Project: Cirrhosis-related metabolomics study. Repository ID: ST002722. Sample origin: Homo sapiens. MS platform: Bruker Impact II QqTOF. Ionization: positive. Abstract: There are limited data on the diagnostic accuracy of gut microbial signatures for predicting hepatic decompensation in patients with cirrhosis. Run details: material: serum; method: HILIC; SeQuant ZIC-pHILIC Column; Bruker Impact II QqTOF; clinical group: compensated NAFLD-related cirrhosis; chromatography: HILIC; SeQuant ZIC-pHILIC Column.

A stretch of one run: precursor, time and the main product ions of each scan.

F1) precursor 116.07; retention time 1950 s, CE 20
strong (>30%): 70.07 72.08
medium (5-30%): 114.07

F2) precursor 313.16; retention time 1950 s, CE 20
strong (>30%): 91.06 149.03
medium (5-30%): 311.21

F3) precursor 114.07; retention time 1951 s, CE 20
strong (>30%): 70.07 114.07

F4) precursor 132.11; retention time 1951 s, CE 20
strong (>30%): 86.10 89.08

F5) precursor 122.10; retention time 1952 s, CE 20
strong (>30%): 122.10

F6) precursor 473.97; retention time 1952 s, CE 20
strong (>30%): 473.96

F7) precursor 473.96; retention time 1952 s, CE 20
strong (>30%): 464.97 473.97

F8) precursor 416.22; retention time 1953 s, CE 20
strong (>30%): 119.09

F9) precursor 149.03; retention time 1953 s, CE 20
strong (>30%): 108.09 149.03

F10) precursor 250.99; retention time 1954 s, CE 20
strong (>30%): 196.97 223.98 242.00 250.99

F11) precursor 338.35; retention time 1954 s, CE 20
strong (>30%): 90.06 338.35

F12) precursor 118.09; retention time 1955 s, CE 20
strong (>30%): 72.08

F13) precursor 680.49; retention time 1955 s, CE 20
strong (>30%): 663.46 664.47
medium (5-30%): 607.40 608.40

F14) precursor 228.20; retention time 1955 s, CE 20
strong (>30%): 95.09

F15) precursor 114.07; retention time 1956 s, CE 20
strong (>30%): 70.07 114.07

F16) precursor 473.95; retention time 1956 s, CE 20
strong (>30%): 473.97

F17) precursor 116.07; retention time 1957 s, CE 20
strong (>30%): 70.07 72.08
medium (5-30%): 114.07

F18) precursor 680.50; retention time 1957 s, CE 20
strong (>30%): 663.46 664.46
medium (5-30%): 607.40 665.46

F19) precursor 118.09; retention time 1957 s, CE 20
strong (>30%): 72.08

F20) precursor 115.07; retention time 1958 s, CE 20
strong (>30%): 70.07 72.08

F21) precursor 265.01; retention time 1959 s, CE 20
strong (>30%): 223.98 241.99 250.99
medium (5-30%): 251.99

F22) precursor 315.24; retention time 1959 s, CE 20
strong (>30%): 91.06 149.03 315.24

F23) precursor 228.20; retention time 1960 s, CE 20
strong (>30%): 95.09 109.11

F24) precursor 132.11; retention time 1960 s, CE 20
strong (>30%): 86.10

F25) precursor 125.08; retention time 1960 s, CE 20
strong (>30%): 125.08

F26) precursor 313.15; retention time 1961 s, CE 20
strong (>30%): 91.06
medium (5-30%): 149.03 311.21

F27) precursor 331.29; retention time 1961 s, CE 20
strong (>30%): 91.06

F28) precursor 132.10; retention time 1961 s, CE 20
strong (>30%): 86.10

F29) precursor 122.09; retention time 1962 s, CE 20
strong (>30%): 122.10

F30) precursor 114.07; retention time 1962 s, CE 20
strong (>30%): 70.07 114.07
